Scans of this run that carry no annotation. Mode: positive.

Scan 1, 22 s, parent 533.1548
msms = {200.045: 100, 281.071: 98, 191.039: 76, 209.050: 44, 272.065: 34, 362.099: 27, 279.036: 27, 261.027: 22, 399.083: 21, 321.049: 16, 145.048: 15, 182.034: 13, 127.040: 11, 155.029: 10, 441.090: 10, 219.016: 9, 351.059: 9, 381.068: 9, 192.040: 7, 249.029: 6, 263.060: 6, 282.069: 5, 201.050: 5, 291.040: 5, 152.025: 4, 365.111: 4, 218.055: 4, 309.051: 4, 280.038: 4, 128.045: 3, 146.023: 3, 189.005: 3, 170.044: 3, 85.028: 3, 273.068: 3, 202.041: 3}

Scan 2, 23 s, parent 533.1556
msms = {200.045: 100, 281.072: 89, 191.039: 77, 209.049: 30, 272.064: 29, 279.038: 28, 182.034: 22, 261.028: 19, 362.097: 17, 441.090: 15, 145.049: 15, 399.079: 12, 219.018: 12, 127.039: 11, 381.070: 10, 321.050: 9, 282.075: 9, 291.037: 9, 249.030: 9, 155.030: 7, 85.030: 6, 201.048: 5, 309.048: 5, 400.080: 4, 189.008: 4, 161.027: 4, 202.042: 4, 140.023: 4, 363.099: 4, 351.062: 4, 158.995: 3, 177.006: 3, 152.026: 3, 322.055: 3, 280.040: 3, 273.066: 3}

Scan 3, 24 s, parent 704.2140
msms = {365.105: 100, 281.070: 27, 362.097: 22, 203.053: 9, 272.065: 8, 200.045: 8, 366.109: 7, 191.039: 6, 163.061: 5, 145.049: 5, 185.042: 4, 127.039: 3, 441.096: 3, 363.096: 3, 209.050: 2}

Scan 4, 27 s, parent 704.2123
msms = {365.106: 100, 281.070: 24, 362.097: 22, 366.110: 10, 203.053: 9, 272.065: 8, 145.050: 7, 200.044: 6, 191.039: 5, 163.060: 4, 127.040: 4, 277.000: 4, 209.049: 4, 185.042: 4, 441.090: 3}

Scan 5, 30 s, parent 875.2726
msms = {362.097: 100, 281.071: 36, 533.157: 11, 272.066: 10, 363.099: 9, 200.043: 3, 364.096: 3, 441.094: 2}

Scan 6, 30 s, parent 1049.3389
msms = {365.106: 100, 362.098: 47, 533.154: 17, 366.109: 15, 533.656: 7, 281.071: 6, 363.098: 5, 370.083: 2, 534.153: 2, 145.048: 2, 367.107: 2}

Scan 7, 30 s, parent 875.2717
msms = {362.097: 100, 281.070: 40, 272.066: 10, 363.099: 10, 533.156: 7, 533.658: 3, 364.094: 3, 282.072: 2, 441.091: 2}

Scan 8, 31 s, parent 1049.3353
msms = {365.106: 100, 362.098: 48, 366.110: 15, 533.154: 14, 533.656: 6, 281.070: 6, 363.101: 5, 367.111: 3, 534.159: 3}

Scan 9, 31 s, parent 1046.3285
msms = {365.106: 100, 362.098: 59, 533.155: 18, 366.109: 11, 533.658: 7, 281.071: 6, 363.101: 5, 163.059: 5, 360.150: 4, 534.158: 3, 325.113: 3, 145.049: 2, 367.111: 2}

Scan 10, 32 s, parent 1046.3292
msms = {365.105: 100, 362.098: 51, 533.155: 15, 366.107: 10, 281.070: 7, 163.060: 6, 533.655: 6, 360.151: 5, 363.099: 4, 325.115: 3, 534.155: 3, 367.107: 2, 145.050: 2}

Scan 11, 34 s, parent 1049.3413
msms = {365.105: 100, 362.097: 45, 366.109: 14, 533.155: 12, 281.071: 6, 533.657: 4, 367.107: 3, 363.101: 3}

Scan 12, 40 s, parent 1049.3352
msms = {365.105: 100, 362.098: 34, 366.109: 13, 533.158: 9, 363.098: 5, 533.655: 5, 367.109: 3, 145.049: 2}

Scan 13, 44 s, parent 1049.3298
msms = {365.105: 100, 362.097: 21, 366.109: 13, 533.152: 11, 281.073: 4, 363.098: 3, 533.659: 3}

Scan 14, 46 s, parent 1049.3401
msms = {365.105: 100, 362.098: 25, 366.108: 10, 533.153: 6, 281.072: 3, 533.654: 3, 367.100: 2}

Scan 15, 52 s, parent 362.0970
msms = {203.053: 100, 185.041: 29, 261.028: 12, 191.039: 10, 279.041: 10, 200.043: 9, 127.039: 9, 189.007: 8, 219.017: 7, 170.996: 7, 155.028: 6, 145.047: 5, 201.006: 5, 98.976: 5, 85.029: 4, 177.008: 4, 159.001: 4, 204.057: 3, 273.033: 3, 146.055: 3}

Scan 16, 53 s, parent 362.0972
msms = {203.053: 100, 185.042: 34, 261.028: 10, 127.039: 10, 161.029: 10, 158.997: 10, 219.017: 9, 200.044: 7, 191.036: 7, 177.006: 7, 279.034: 7, 260.111: 6, 189.006: 6, 145.052: 5, 209.049: 5, 85.030: 5, 164.029: 5, 146.022: 4, 97.029: 4, 170.998: 4, 201.005: 4, 149.028: 4, 155.028: 4, 204.055: 4, 243.017: 4, 182.032: 4}

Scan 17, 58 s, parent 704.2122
msms = {365.106: 100, 366.110: 12, 281.071: 10, 362.097: 8, 203.052: 7, 185.042: 6, 200.051: 5, 272.064: 4, 163.062: 4, 441.089: 3, 209.050: 3, 644.013: 3, 127.040: 2}

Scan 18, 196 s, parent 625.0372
msms = {622.029: 100, 623.032: 19, 540.006: 12, 477.990: 5, 558.016: 4, 475.995: 3, 393.969: 2}

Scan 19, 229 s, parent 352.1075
msms = {167.070: 100, 211.999: 99, 230.010: 87, 111.044: 55, 193.989: 52, 139.076: 32, 213.006: 29, 241.039: 23, 189.052: 23, 259.049: 21, 231.016: 21, 139.039: 20, 93.035: 19, 175.979: 17, 194.994: 15, 213.060: 14, 223.027: 13, 185.015: 10, 167.004: 9, 176.986: 9, 231.052: 8, 168.072: 8, 165.994: 8, 203.026: 7, 112.048: 6, 195.037: 6, 148.990: 6, 260.051: 6, 184.005: 5, 342.040: 5, 140.077: 5, 204.055: 5, 278.081: 5, 210.987: 4, 242.043: 4, 199.044: 4}

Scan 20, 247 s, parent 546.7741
msms = {188.070: 100, 159.093: 26, 205.097: 23, 129.102: 22, 183.149: 19, 146.059: 18, 189.082: 15, 104.053: 11, 529.261: 9, 84.082: 8, 428.217: 8, 217.081: 8, 511.250: 7, 211.144: 7, 446.224: 7, 484.243: 6, 410.204: 6, 462.241: 6, 415.234: 6, 70.067: 6, 384.188: 6, 160.096: 5, 144.075: 5, 345.179: 5, 203.105: 5, 318.181: 4, 212.144: 4, 181.137: 4, 530.268: 4, 132.081: 4, 240.132: 4, 383.190: 3, 215.126: 3, 185.092: 3, 325.665: 3, 167.116: 3}

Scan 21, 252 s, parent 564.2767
msms = {188.071: 100, 183.148: 43, 205.097: 22, 146.061: 17, 211.146: 16, 159.092: 16, 70.067: 12, 184.154: 11, 189.075: 11, 129.104: 9, 104.052: 9, 355.199: 7, 144.080: 6, 206.099: 6, 187.088: 6, 268.162: 5, 258.150: 5, 183.121: 5, 199.074: 4, 318.178: 4, 84.082: 4, 86.098: 4, 147.062: 4, 415.236: 4, 118.064: 4, 370.152: 4}

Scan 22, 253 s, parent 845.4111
msms = {183.149: 100, 845.411: 80, 415.234: 65, 211.144: 55, 416.238: 19, 205.098: 18, 188.071: 17, 318.181: 15, 268.167: 14, 184.152: 12, 743.367: 10, 743.866: 9, 70.067: 9, 212.145: 7, 355.199: 7, 686.821: 6, 546.272: 6, 484.237: 5, 621.306: 5, 104.054: 5, 744.362: 5, 612.291: 5, 678.321: 4, 600.294: 4, 638.297: 4, 159.092: 4, 687.318: 4, 814.355: 4, 836.401: 4, 729.366: 4, 598.281: 4, 815.352: 4, 729.862: 4, 563.761: 3, 342.183: 3, 649.321: 3}

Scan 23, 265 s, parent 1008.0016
msms = {1008.001: 100, 415.233: 70, 211.143: 27, 183.150: 21, 416.237: 18, 325.190: 18, 212.102: 15, 905.459: 9, 535.325: 9, 422.240: 8, 546.272: 7, 417.243: 7, 845.907: 5, 507.335: 5, 184.151: 5, 318.185: 5, 840.410: 5, 309.154: 4, 950.968: 4, 951.463: 4, 800.380: 4, 951.953: 4, 998.967: 4, 536.328: 4, 326.183: 4, 791.385: 4, 848.910: 4, 70.068: 4, 998.506: 3, 999.488: 3, 184.108: 3, 308.177: 3, 212.147: 3, 547.276: 3, 342.190: 3, 205.095: 3}

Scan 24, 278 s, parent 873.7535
msms = {415.235: 100, 183.149: 57, 188.071: 53, 718.339: 53, 205.097: 50, 211.146: 38, 605.256: 28, 212.104: 26, 465.223: 20, 416.237: 19, 534.217: 18, 690.349: 15, 719.346: 15, 70.067: 15, 159.093: 14, 189.076: 14, 318.180: 14, 185.091: 13, 169.098: 11, 513.752: 10, 397.227: 10, 606.259: 9, 268.170: 9, 375.197: 8, 587.243: 8, 146.061: 8, 462.242: 8, 570.283: 7, 720.357: 7, 206.101: 7, 184.154: 7, 546.272: 7, 350.135: 7, 332.159: 7, 647.303: 7, 212.147: 6}

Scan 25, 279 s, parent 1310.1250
msms = {1310.125: 100, 415.236: 53, 718.336: 39, 605.255: 24, 211.145: 19, 416.240: 17, 690.349: 16, 719.341: 14, 534.222: 10, 587.244: 9, 700.341: 9, 691.348: 7, 929.438: 7, 647.312: 7, 212.104: 6, 546.273: 6, 1139.571: 5, 516.212: 5, 141.103: 5, 606.256: 5, 1208.586: 5, 1102.508: 5, 535.226: 5, 1140.576: 5, 385.188: 4, 720.347: 4, 1208.082: 4, 403.200: 4, 183.149: 4, 1103.011: 4, 648.310: 3, 212.144: 3, 318.181: 3, 569.225: 3, 701.335: 3, 1301.125: 3}

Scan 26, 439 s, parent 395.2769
msms = {395.277: 100}

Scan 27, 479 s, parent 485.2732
msms = {485.273: 100, 313.275: 42, 314.277: 13, 313.199: 5}

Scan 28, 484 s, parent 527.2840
msms = {313.275: 100, 215.016: 24, 314.278: 21, 257.244: 9, 289.053: 7, 258.257: 5, 95.087: 4, 409.257: 4}

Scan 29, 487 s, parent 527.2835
msms = {313.275: 100, 215.014: 32, 314.278: 28, 527.282: 19, 257.249: 6, 239.238: 4, 85.102: 4, 109.101: 4, 123.114: 3, 216.019: 3}

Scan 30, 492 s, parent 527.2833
msms = {313.274: 100, 527.283: 62, 215.017: 30, 314.279: 14, 439.269: 6, 353.274: 5, 485.273: 5, 331.216: 5, 216.026: 4, 257.245: 4}

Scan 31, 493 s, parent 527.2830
msms = {527.283: 100, 313.274: 59, 439.269: 20, 314.278: 14, 485.272: 13, 215.016: 13, 387.244: 5, 440.266: 5, 331.219: 5, 369.229: 4, 486.272: 4, 353.269: 3, 289.057: 3, 313.204: 3, 315.279: 3, 239.243: 2, 370.232: 2, 109.104: 2}

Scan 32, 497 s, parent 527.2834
msms = {527.283: 100, 313.275: 34, 215.016: 7, 314.277: 6, 485.274: 3, 331.214: 3, 481.281: 2, 289.054: 2, 423.273: 2, 387.242: 1, 313.206: 1, 239.238: 1, 369.230: 1, 295.192: 1, 486.276: 1, 409.252: 1, 412.264: 1, 353.262: 1, 439.267: 1, 216.023: 1, 71.086: 1}

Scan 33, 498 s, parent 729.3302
msms = {729.331: 100, 537.304: 82, 477.282: 50, 347.292: 47, 538.307: 27, 341.305: 18, 515.323: 17, 215.015: 16, 463.302: 16, 169.009: 14, 459.270: 14, 478.285: 10, 433.296: 9, 437.290: 9, 348.299: 8, 516.333: 7, 460.278: 6, 449.282: 6, 641.319: 6, 151.002: 5, 171.033: 5, 464.305: 5, 539.309: 4, 427.309: 4, 421.297: 4, 267.267: 3, 342.308: 3}

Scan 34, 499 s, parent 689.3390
msms = {515.322: 100, 341.306: 47, 171.030: 34, 516.328: 30, 437.289: 30, 267.269: 26, 438.292: 14, 342.309: 12, 455.306: 8, 268.272: 8, 189.039: 8, 409.290: 8, 267.015: 7, 109.101: 7, 517.332: 6, 410.306: 6, 85.102: 6, 285.021: 5, 95.086: 5, 147.031: 5, 175.025: 5, 257.029: 4, 137.133: 4, 123.121: 4, 285.283: 4, 345.044: 4, 111.117: 4, 423.077: 3}

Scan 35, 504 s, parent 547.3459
msms = {313.274: 100, 171.029: 30, 355.285: 27, 314.277: 23, 409.259: 14, 213.040: 13, 239.237: 12, 117.055: 8, 341.306: 7, 356.288: 6, 257.248: 6, 189.041: 6, 109.101: 4, 381.264: 4, 95.087: 4, 291.073: 4, 410.262: 4, 231.049: 4, 547.350: 4, 85.103: 4, 203.056: 4, 123.118: 3, 437.291: 3, 315.279: 3, 161.045: 3, 185.045: 3, 159.066: 3, 240.238: 3, 137.132: 3}

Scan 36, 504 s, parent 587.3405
msms = {587.342: 100, 341.302: 26, 331.220: 18, 313.272: 13, 247.040: 10, 313.204: 9, 342.307: 9, 411.243: 9, 558.019: 8, 279.009: 7, 328.258: 6, 191.027: 5}

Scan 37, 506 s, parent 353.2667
msms = {353.267: 100, 331.216: 32, 149.012: 16, 332.219: 13, 313.209: 13, 314.208: 10, 131.001: 7, 296.200: 6, 223.049: 5, 335.214: 5, 167.022: 5, 150.021: 4}

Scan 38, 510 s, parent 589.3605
msms = {341.307: 100, 587.548: 63, 171.029: 53, 437.292: 30, 342.309: 29, 301.213: 28, 375.251: 16, 302.217: 7, 285.278: 7, 313.275: 6, 529.357: 6, 438.292: 6, 409.287: 6, 117.058: 6, 267.276: 6, 109.028: 5, 137.018: 5, 123.118: 5, 172.033: 5, 439.299: 5, 558.012: 5}

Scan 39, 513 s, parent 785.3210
msms = {785.321: 100, 449.250: 37, 551.284: 33, 151.000: 30, 431.243: 25, 409.259: 24, 257.024: 23, 491.264: 22, 313.277: 16, 184.076: 15, 552.289: 13, 569.296: 12, 432.250: 9, 450.250: 9, 381.257: 8, 355.285: 8, 383.281: 8, 314.270: 6, 743.306: 6, 492.268: 5, 529.300: 5, 570.295: 5, 697.294: 5, 725.306: 5, 239.241: 4, 320.269: 4, 447.274: 4}

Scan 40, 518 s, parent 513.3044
msms = {513.304: 100, 341.306: 47, 342.309: 11, 437.291: 8, 409.299: 4, 171.029: 3, 267.271: 3, 511.359: 3, 173.006: 2, 383.312: 2, 381.297: 2, 85.103: 2, 109.102: 2, 247.040: 2, 95.087: 2, 249.260: 2, 360.252: 2, 359.245: 1, 341.234: 1, 123.117: 1, 189.040: 1, 285.281: 1, 467.296: 1, 439.302: 1, 213.040: 1, 97.105: 1, 415.278: 1}

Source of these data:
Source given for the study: food metagenome
Mass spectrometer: maXis
Method: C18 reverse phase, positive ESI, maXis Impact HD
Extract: ethanol-water
Material: beverage
Study: GFOP - Food - Plate1-26;28
MassIVE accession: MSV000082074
